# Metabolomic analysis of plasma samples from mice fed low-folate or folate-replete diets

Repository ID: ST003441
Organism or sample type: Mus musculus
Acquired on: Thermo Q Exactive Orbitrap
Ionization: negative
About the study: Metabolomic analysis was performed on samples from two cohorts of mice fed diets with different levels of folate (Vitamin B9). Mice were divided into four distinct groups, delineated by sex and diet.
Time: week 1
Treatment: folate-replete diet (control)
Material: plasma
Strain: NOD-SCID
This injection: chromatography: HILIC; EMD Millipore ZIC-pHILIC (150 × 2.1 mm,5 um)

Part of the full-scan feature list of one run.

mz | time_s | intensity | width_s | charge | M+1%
136.041 | 658 | 4.4e4 | 22 | - | -
143.108 | 659 | 4.1e5 | 27 | - | -
133.019 | 659 | 1.5e5 | 9 | - | -
318.878 | 659 | 5.1e4 | 32 | - | -
764.569 | 659 | 4.4e4 | 16 | - | -
238.978 | 660 | 4.0e5 | 12 | - | -
254.937 | 660 | 1.4e5 | 12 | - | -
882.569 | 660 | 7.8e4 | 33 | 1 | 35
280.910 | 660 | 7.6e4 | 39 | - | -
169.088 | 660 | 5.9e4 | 123 | - | -
254.908 | 660 | 4.0e4 | 19 | - | -
71.014 | 661 | 3.1e5 | 12 | - | -
308.993 | 661 | 8.0e4 | 7 | - | -
321.064 | 661 | 6.7e4 | 8 | - | -
230.913 | 661 | 4.5e4 | 9 | - | -
230.992 | 661 | 4.4e4 | 12 | - | -
496.796 | 661 | 4.4e4 | 30 | - | -
221.948 | 661 | 3.9e4 | 12 | - | -
275.022 | 662 | 3.0e5 | 8 | 1 | 8
316.955 | 662 | 2.0e5 | 15 | - | -
274.026 | 662 | 1.1e5 | 6 | - | -
272.948 | 662 | 9.5e4 | 15 | - | -
252.974 | 662 | 8.3e4 | 12 | - | -
386.970 | 662 | 7.8e4 | 8 | - | -
72.993 | 662 | 7.4e4 | 12 | - | -
315.959 | 662 | 5.5e4 | 14 | - | -
906.568 | 662 | 4.1e4 | 20 | - | -
140.036 | 662 | 3.9e4 | 20 | - | -
133.009 | 664 | 3.1e5 | 12 | - | -
125.900 | 664 | 3.0e5 | 6 | - | -
133.010 | 664 | 2.9e5 | 8 | - | -
336.888 | 664 | 2.0e5 | 39 | - | -
133.055 | 664 | 1.1e5 | 14 | - | -
133.008 | 664 | 9.1e4 | 14 | - | -
236.989 | 665 | 4.3e5 | 19 | - | -
289.034 | 665 | 5.8e4 | 11 | - | -
189.005 | 665 | 5.2e4 | 10 | - | -
356.863 | 666 | 1.8e5 | 36 | - | -
235.992 | 666 | 1.2e5 | 20 | - | -
314.966 | 667 | 3.0e5 | 18 | 1 | 12
392.944 | 667 | 7.1e4 | 14 | - | -
394.933 | 667 | 5.4e4 | 9 | - | -
80.965 | 668 | 2.8e5 | 127 | - | -
456.847 | 668 | 5.7e4 | 28 | - | -
173.082 | 668 | 4.1e4 | 90 | - | -
125.900 | 669 | 2.8e5 | 74 | - | -
424.050 | 669 | 1.6e5 | 20 | - | -
313.970 | 669 | 9.4e4 | 15 | - | -
358.888 | 669 | 7.5e4 | 43 | - | -
438.855 | 669 | 3.9e4 | 25 | - | -
76.970 | 671 | 4.8e5 | 108 | - | -
859.540 | 671 | 1.0e5 | 65 | - | -
258.992 | 671 | 9.6e4 | 16 | - | -
476.822 | 671 | 6.4e4 | 36 | - | -
428.018 | 671 | 4.0e4 | 36 | - | -
374.848 | 672 | 1.4e5 | 13 | - | -
105.019 | 673 | 1.7e5 | 42 | - | -
307.152 | 673 | 1.7e5 | 11 | - | -
235.914 | 673 | 8.9e4 | 35 | - | -
392.858 | 673 | 8.6e4 | 13 | - | -
335.158 | 673 | 6.8e4 | 13 | - | -
187.109 | 673 | 5.2e4 | 9 | - | -
176.944 | 673 | 4.7e4 | 20 | - | -
216.917 | 673 | 4.1e4 | 36 | - | -
293.136 | 673 | 4.0e4 | 9 | - | -
421.067 | 674 | 2.9e5 | 14 | 1 | 13
175.947 | 674 | 8.1e4 | 28 | - | -
200.944 | 674 | 6.3e4 | 57 | - | -
316.878 | 674 | 4.5e4 | 34 | - | -
911.569 | 674 | 4.4e4 | 73 | - | -
416.830 | 674 | 4.2e4 | 39 | - | -
203.068 | 674 | 3.8e4 | 9 | - | -
312.892 | 675 | 4.4e5 | 33 | - | -
372.859 | 675 | 6.7e4 | 29 | - | -
313.891 | 675 | 6.6e4 | 29 | - | -
136.962 | 675 | 5.9e4 | 32 | - | -
294.907 | 675 | 5.4e4 | 32 | - | -
152.928 | 675 | 4.4e4 | 57 | - | -
294.881 | 676 | 1.4e5 | 27 | - | -
276.896 | 676 | 1.3e5 | 36 | - | -
390.870 | 676 | 1.0e5 | 33 | - | -
220.900 | 676 | 8.2e4 | 27 | - | -
439.098 | 676 | 7.5e4 | 9 | - | -
396.855 | 676 | 6.9e4 | 33 | - | -
356.899 | 676 | 4.9e4 | 35 | - | -
260.893 | 676 | 4.9e4 | 32 | - | -
260.911 | 678 | 1.1e5 | 45 | - | -
390.955 | 678 | 7.5e4 | 12 | - | -
229.047 | 678 | 6.9e4 | 18 | - | -
232.131 | 678 | 6.6e4 | 16 | - | -
217.036 | 678 | 4.5e4 | 12 | - | -
298.878 | 678 | 4.2e4 | 35 | - | -
906.569 | 678 | 3.8e4 | 16 | - | -
118.952 | 679 | 1.3e5 | 61 | - | -
116.072 | 679 | 1.1e5 | 85 | - | -
380.870 | 679 | 4.0e4 | 39 | - | -
215.057 | 679 | 3.8e4 | 78 | - | -
132.868 | 680 | 3.4e5 | 41 | - | -
203.104 | 680 | 1.4e5 | 9 | - | -
196.867 | 680 | 1.1e5 | 184 | - | -
289.116 | 680 | 7.8e4 | 11 | - | -
408.880 | 680 | 5.5e4 | 31 | - | -
135.025 | 680 | 5.5e4 | 15 | - | -
261.026 | 680 | 4.6e4 | 8 | - | -
199.098 | 680 | 4.4e4 | 47 | - | -
278.922 | 680 | 4.0e4 | 46 | - | -
152.987 | 681 | 2.2e5 | 11 | - | -
328.938 | 681 | 1.0e5 | 13 | - | -
261.008 | 681 | 9.3e4 | 18 | - | -
158.944 | 681 | 7.5e4 | 72 | - | -
239.004 | 681 | 5.2e4 | 19 | - | -
143.108 | 682 | 3.6e5 | 8 | - | -
388.967 | 682 | 2.2e5 | 14 | 1 | 11
317.100 | 682 | 6.8e4 | 8 | - | -
228.997 | 684 | 7.4e4 | 12 | - | -
238.911 | 684 | 5.2e4 | 31 | - | -
387.971 | 684 | 4.9e4 | 19 | - | -
289.105 | 684 | 4.1e4 | 8 | - | -
310.989 | 685 | 1.0e5 | 18 | - | -
466.944 | 685 | 8.6e4 | 14 | - | -
182.997 | 685 | 7.5e4 | 14 | - | -
330.903 | 686 | 2.2e5 | 33 | 1 | 14
403.148 | 686 | 7.6e4 | 11 | - | -
356.100 | 686 | 7.3e4 | 11 | - | -
913.586 | 686 | 4.2e4 | 47 | - | -
256.896 | 686 | 4.1e4 | 54 | - | -
229.072 | 686 | 3.8e4 | 58 | - | -
189.052 | 687 | 9.7e4 | 13 | - | -
262.964 | 687 | 7.8e4 | 9 | - | -
884.544 | 687 | 5.8e4 | 44 | - | -
176.944 | 687 | 4.7e4 | 21 | - | -
176.021 | 687 | 4.6e4 | 7 | - | -
143.108 | 688 | 3.4e5 | 13 | - | -
201.136 | 688 | 1.3e5 | 16 | - | -
194.906 | 688 | 9.4e4 | 39 | - | -
241.981 | 688 | 7.5e4 | 11 | - | -
253.924 | 688 | 6.7e4 | 32 | - | -
236.911 | 688 | 5.6e4 | 35 | - | -
225.008 | 688 | 5.1e4 | 11 | - | -
104.036 | 688 | 3.9e4 | 14 | - | -
105.936 | 689 | 1.7e5 | 219 | - | -
338.888 | 689 | 9.3e4 | 40 | - | -
833.524 | 689 | 6.1e4 | 44 | - | -
98.398 | 691 | 9.6e4 | 70 | - | -
236.930 | 691 | 6.2e4 | 20 | - | -
219.136 | 691 | 3.9e4 | 16 | - | -
523.059 | 692 | 1.3e5 | 11 | - | -
862.561 | 692 | 8.8e4 | 59 | - | -
849.612 | 692 | 8.7e4 | 167 | - | -
241.060 | 692 | 5.6e4 | 18 | - | -
348.913 | 692 | 3.9e4 | 34 | - | -
314.889 | 692 | 3.8e4 | 28 | - | -
447.064 | 693 | 2.8e5 | 12 | 1 | 16
545.042 | 693 | 8.9e4 | 12 | - | -
132.031 | 693 | 8.8e4 | 12 | - | -
175.036 | 693 | 6.9e4 | 8 | - | -
909.556 | 693 | 5.4e4 | 48 | 1 | 60
450.067 | 693 | 4.3e4 | 14 | - | -
429.089 | 694 | 4.1e5 | 11 | - | -
432.093 | 694 | 1.7e5 | 12 | - | -
306.077 | 694 | 1.3e5 | 32 | - | -
554.139 | 694 | 1.0e5 | 13 | 1 | 32
304.062 | 694 | 7.0e4 | 12 | - | -
430.081 | 694 | 4.5e4 | 13 | - | -
366.938 | 694 | 4.3e4 | 11 | - | -
158.952 | 694 | 3.9e4 | 34 | - | -
303.084 | 695 | 2.7e5 | 11 | 1 | 13
858.529 | 695 | 9.3e4 | 64 | - | -
469.046 | 695 | 8.2e4 | 12 | - | -
277.145 | 695 | 3.9e4 | 56 | - | -
285.073 | 696 | 1.5e5 | 9 | - | -
883.539 | 696 | 1.1e5 | 51 | - | -
246.062 | 696 | 8.5e4 | 11 | - | -
889.579 | 696 | 7.1e4 | 65 | 1 | 37
766.545 | 696 | 4.7e4 | 87 | - | -
340.942 | 696 | 4.2e4 | 18 | - | -
226.942 | 698 | 1.4e5 | 11 | - | -
203.057 | 698 | 5.4e4 | 12 | - | -
288.960 | 698 | 4.9e4 | 12 | - | -
242.115 | 698 | 4.4e4 | 13 | - | -
275.089 | 699 | 3.2e5 | 9 | 1 | 10
390.042 | 699 | 5.8e4 | 11 | - | -
860.544 | 699 | 4.5e4 | 53 | - | -
143.108 | 700 | 3.4e5 | 7 | - | -
888.574 | 700 | 2.1e5 | 73 | - | -
90.019 | 700 | 2.0e5 | 22 | - | -
857.526 | 700 | 1.7e5 | 88 | - | -
372.119 | 700 | 6.7e4 | 11 | - | -
372.068 | 700 | 5.7e4 | 9 | - | -
98.510 | 700 | 4.9e4 | 46 | - | -
367.029 | 700 | 4.4e4 | 11 | - | -
339.034 | 700 | 4.0e4 | 11 | - | -
302.148 | 701 | 4.3e5 | 12 | 1 | 14
861.557 | 701 | 1.5e5 | 67 | - | -
324.130 | 701 | 4.5e4 | 12 | - | -
286.913 | 701 | 3.9e4 | 60 | - | -
296.123 | 702 | 8.1e4 | 11 | - | -
238.128 | 702 | 6.0e4 | 84 | - | -
351.058 | 704 | 1.7e5 | 13 | - | -
289.068 | 704 | 6.2e4 | 13 | - | -
874.620 | 705 | 4.0e4 | 71 | - | -
237.125 | 706 | 3.8e5 | 420 | - | -
408.939 | 706 | 1.1e5 | 13 | 1 | 23
118.999 | 707 | 9.2e4 | 12 | - | -
130.999 | 707 | 4.7e4 | 13 | - | -
271.058 | 707 | 4.3e4 | 12 | - | -
253.983 | 707 | 4.1e4 | 14 | - | -
72.993 | 707 | 4.1e4 | 12 | - | -
210.984 | 707 | 4.0e4 | 9 | - | -
330.961 | 708 | 4.6e5 | 13 | 1 | 11
251.987 | 708 | 2.3e5 | 14 | - | -
260.126 | 708 | 2.0e5 | 11 | - | -
96.978 | 708 | 1.6e5 | 84 | - | -
329.965 | 708 | 1.1e5 | 13 | - | -
103.004 | 708 | 5.7e4 | 14 | - | -
307.012 | 708 | 5.5e4 | 7 | - | -
290.951 | 708 | 5.0e4 | 9 | - | -
170.992 | 709 | 1.1e5 | 11 | - | -
638.405 | 709 | 4.2e4 | 56 | - | -
321.008 | 709 | 3.9e4 | 6 | - | -
268.969 | 711 | 7.8e4 | 11 | - | -
217.072 | 711 | 4.4e4 | 72 | - | -
146.046 | 712 | 1.9e5 | 9 | - | -
224.916 | 712 | 5.9e4 | 56 | - | -
286.014 | 712 | 5.3e4 | 68 | - | -
381.204 | 713 | 5.5e4 | 78 | - | -
221.155 | 713 | 5.3e4 | 93 | - | -
151.040 | 714 | 1.8e5 | 96 | 1 | 11
186.000 | 715 | 3.9e4 | 12 | - | -
201.974 | 717 | 6.7e4 | 14 | - | -
873.677 | 717 | 5.8e4 | 87 | - | -
156.944 | 717 | 5.0e4 | 46 | - | -
360.870 | 717 | 4.1e4 | 24 | - | -
125.025 | 718 | 5.6e4 | 44 | - | -
205.036 | 719 | 3.9e5 | 13 | 1 | 9
136.008 | 719 | 1.4e5 | 12 | - | -
200.969 | 719 | 9.5e4 | 12 | - | -
221.952 | 719 | 8.8e4 | 11 | - | -
112.937 | 719 | 8.1e4 | 11 | - | -
162.961 | 719 | 6.8e4 | 32 | - | -
174.955 | 719 | 5.8e4 | 50 | - | -
235.122 | 719 | 3.8e4 | 123 | - | -
205.973 | 720 | 1.3e5 | 12 | - | -
208.935 | 720 | 1.0e5 | 60 | - | -
187.025 | 720 | 6.7e4 | 11 | - | -
220.937 | 720 | 4.0e4 | 36 | - | -
154.948 | 721 | 5.0e5 | 51 | - | -
194.941 | 721 | 5.8e4 | 24 | - | -
155.947 | 721 | 5.3e4 | 40 | - | -
197.958 | 721 | 3.9e4 | 66 | - | -
232.925 | 722 | 1.8e5 | 51 | - | -
313.005 | 722 | 1.6e5 | 19 | - | -
209.031 | 722 | 1.5e5 | 12 | - | -
168.982 | 722 | 1.1e5 | 11 | - | -
336.899 | 722 | 1.0e5 | 54 | 1 | 29
173.958 | 722 | 1.0e5 | 50 | - | -
236.024 | 722 | 9.1e4 | 9 | - | -
312.009 | 722 | 4.5e4 | 15 | - | -
228.932 | 722 | 4.2e4 | 19 | - | -
187.062 | 722 | 4.1e4 | 79 | - | -
116.929 | 722 | 3.9e4 | 74 | - | -
165.041 | 724 | 3.6e5 | 21 | - | -
143.108 | 724 | 3.5e5 | 6 | - | -
166.976 | 724 | 1.1e5 | 9 | - | -
390.982 | 724 | 7.8e4 | 19 | - | -
310.903 | 724 | 6.8e4 | 51 | - | -
122.968 | 724 | 5.7e4 | 50 | - | -
226.943 | 724 | 5.0e4 | 7 | - | -
244.953 | 724 | 4.6e4 | 9 | - | -
661.120 | 724 | 4.5e4 | 9 | - | -
322.931 | 724 | 3.8e4 | 8 | - | -
305.070 | 725 | 3.0e5 | 9 | 2 | 22
308.073 | 725 | 1.8e5 | 12 | 2 | 27
633.131 | 725 | 1.5e5 | 12 | 1 | 29
292.892 | 725 | 1.1e5 | 52 | - | -
639.138 | 725 | 1.0e5 | 12 | 1 | 27
655.112 | 725 | 6.5e4 | 12 | - | -
406.904 | 725 | 4.1e4 | 20 | - | -
614.152 | 726 | 1.1e5 | 12 | 1 | 32
210.932 | 726 | 5.3e4 | 59 | - | -
257.925 | 726 | 4.7e4 | 44 | - | -
258.921 | 727 | 1.5e5 | 53 | - | -
298.914 | 728 | 5.7e4 | 33 | - | -
742.543 | 728 | 4.1e4 | 84 | - | -
198.955 | 730 | 1.8e5 | 66 | - | -
366.928 | 730 | 1.3e5 | 10 | 1 | 22
276.932 | 730 | 5.9e4 | 52 | - | -
134.973 | 730 | 4.8e4 | 26 | - | -
188.940 | 730 | 3.8e4 | 37 | - | -
210.973 | 731 | 2.8e5 | 10 | - | -
287.954 | 731 | 1.5e5 | 8 | - | -
340.932 | 731 | 1.4e5 | 8 | - | -
270.940 | 731 | 1.2e5 | 11 | - | -
262.954 | 731 | 9.9e4 | 8 | - | -
554.126 | 731 | 9.2e4 | 12 | 1 | 25
289.950 | 731 | 5.9e4 | 10 | - | -
348.917 | 731 | 5.7e4 | 11 | - | -
206.047 | 731 | 4.4e4 | 51 | - | -
209.976 | 732 | 6.9e4 | 10 | - | -
290.947 | 732 | 4.0e4 | 10 | - | -
189.041 | 732 | 3.8e4 | 27 | - | -
247.058 | 733 | 5.7e4 | 7 | - | -
373.040 | 733 | 5.6e4 | 6 | - | -
229.047 | 733 | 4.1e4 | 7 | - | -
74.994 | 733 | 3.9e4 | 66 | - | -
238.901 | 734 | 6.1e4 | 5 | - | -
259.013 | 734 | 5.1e4 | 23 | - | -
236.912 | 734 | 4.0e4 | 8 | - | -
348.904 | 736 | 2.1e5 | 5 | - | -
330.893 | 736 | 1.8e5 | 6 | - | -
270.926 | 736 | 1.7e5 | 5 | - | -
158.935 | 736 | 1.3e5 | 5 | - | -
216.919 | 736 | 1.3e5 | 6 | - | -
260.874 | 736 | 8.2e4 | 5 | - | -
134.916 | 736 | 7.0e4 | 21 | - | -
336.869 | 736 | 6.2e4 | 6 | - | -
374.900 | 736 | 6.2e4 | 7 | - | -
229.003 | 736 | 6.1e4 | 6 | - | -
449.025 | 737 | 1.6e5 | 5 | - | -
218.945 | 737 | 1.4e5 | 7 | - | -
253.915 | 737 | 1.3e5 | 7 | - | -
254.912 | 737 | 1.3e5 | 7 | - | -
176.934 | 737 | 1.2e5 | 11 | - | -
238.892 | 737 | 1.2e5 | 6 | - | -
356.889 | 737 | 6.1e4 | 6 | - | -
983.523 | 737 | 5.5e4 | 11 | - | -
143.108 | 738 | 4.0e5 | 34 | - | -
456.809 | 739 | 2.5e5 | 12 | - | -
232.884 | 739 | 2.4e5 | 13 | - | -
96.985 | 739 | 1.3e5 | 11 | - | -
175.937 | 739 | 1.1e5 | 11 | - | -
96.934 | 739 | 9.4e4 | 8 | - | -
136.863 | 739 | 7.3e4 | 15 | - | -
450.790 | 739 | 7.2e4 | 12 | - | -
94.982 | 739 | 6.5e4 | 13 | - | -
434.827 | 739 | 6.4e4 | 11 | - | -
152.918 | 739 | 6.1e4 | 21 | - | -
185.893 | 739 | 5.7e4 | 5 | - | -
427.998 | 739 | 5.7e4 | 14 | - | -
194.855 | 739 | 5.0e4 | 9 | - | -
414.837 | 739 | 3.8e4 | 7 | - | -
176.917 | 740 | 4.3e5 | 11 | - | -
195.927 | 740 | 4.0e5 | 11 | - | -
218.906 | 740 | 3.0e5 | 13 | - | -
97.960 | 740 | 2.7e5 | 11 | - | -
314.877 | 740 | 2.0e5 | 11 | - | -
406.016 | 740 | 1.0e5 | 12 | - | -
294.887 | 740 | 9.8e4 | 12 | - | -
156.927 | 740 | 7.5e4 | 9 | - | -
238.880 | 740 | 6.6e4 | 11 | - | -
882.559 | 740 | 6.5e4 | 9 | - | -
458.805 | 740 | 5.8e4 | 9 | - | -
198.928 | 740 | 4.6e4 | 9 | - | -
374.854 | 740 | 4.5e4 | 9 | - | -
414.821 | 740 | 4.4e4 | 5 | - | -
236.884 | 741 | 4.3e5 | 9 | - | -
254.895 | 741 | 2.0e5 | 9 | - | -
316.862 | 741 | 1.1e5 | 10 | - | -
79.957 | 741 | 1.0e5 | 11 | - | -
254.904 | 741 | 9.4e4 | 12 | - | -
472.783 | 741 | 8.2e4 | 12 | - | -
396.827 | 741 | 7.2e4 | 8 | - | -
218.914 | 741 | 5.8e4 | 12 | - | -
280.891 | 741 | 5.4e4 | 12 | - | -
547.947 | 741 | 4.2e4 | 9 | - | -
980.528 | 741 | 4.0e4 | 8 | - | -
330.843 | 743 | 2.4e5 | 11 | - | -
352.834 | 743 | 1.4e5 | 12 | - | -
276.877 | 743 | 1.1e5 | 9 | - | -
338.855 | 743 | 1.1e5 | 13 | - | -
292.896 | 743 | 8.3e4 | 8 | - | -
217.909 | 743 | 6.2e4 | 15 | - | -
854.528 | 743 | 4.1e4 | 13 | - | -
138.971 | 744 | 3.3e5 | 13 | - | -
308.049 | 744 | 1.7e5 | 19 | - | -
96.956 | 744 | 1.6e5 | 12 | - | -
96.965 | 744 | 6.2e4 | 8 | - | -
96.949 | 744 | 5.5e4 | 5 | - | -
239.060 | 744 | 5.1e4 | 34 | - | -
358.869 | 744 | 4.9e4 | 9 | - | -
554.765 | 744 | 4.6e4 | 11 | - | -
330.852 | 744 | 4.2e4 | 8 | - | -
314.865 | 745 | 4.1e5 | 10 | 1 | 19
125.900 | 745 | 2.4e5 | 8 | - | -
434.814 | 745 | 1.8e5 | 10 | - | -
391.033 | 746 | 3.9e5 | 7 | - | -
296.974 | 746 | 1.7e5 | 8 | - | -
390.037 | 746 | 8.8e4 | 5 | - | -
436.811 | 746 | 7.7e4 | 6 | - | -
136.940 | 746 | 7.0e4 | 16 | - | -
295.977 | 746 | 6.0e4 | 6 | - | -
130.051 | 746 | 4.0e4 | 15 | - | -
120.938 | 746 | 3.9e4 | 15 | - | -
288.988 | 747 | 4.8e5 | 8 | - | -
190.951 | 747 | 1.8e5 | 10 | - | -
206.946 | 747 | 7.8e4 | 9 | - | -
213.187 | 747 | 4.3e4 | 21 | - | -
111.045 | 747 | 3.9e4 | 95 | - | -
408.924 | 748 | 1.2e5 | 7 | - | -
312.933 | 748 | 9.9e4 | 9 | - | -
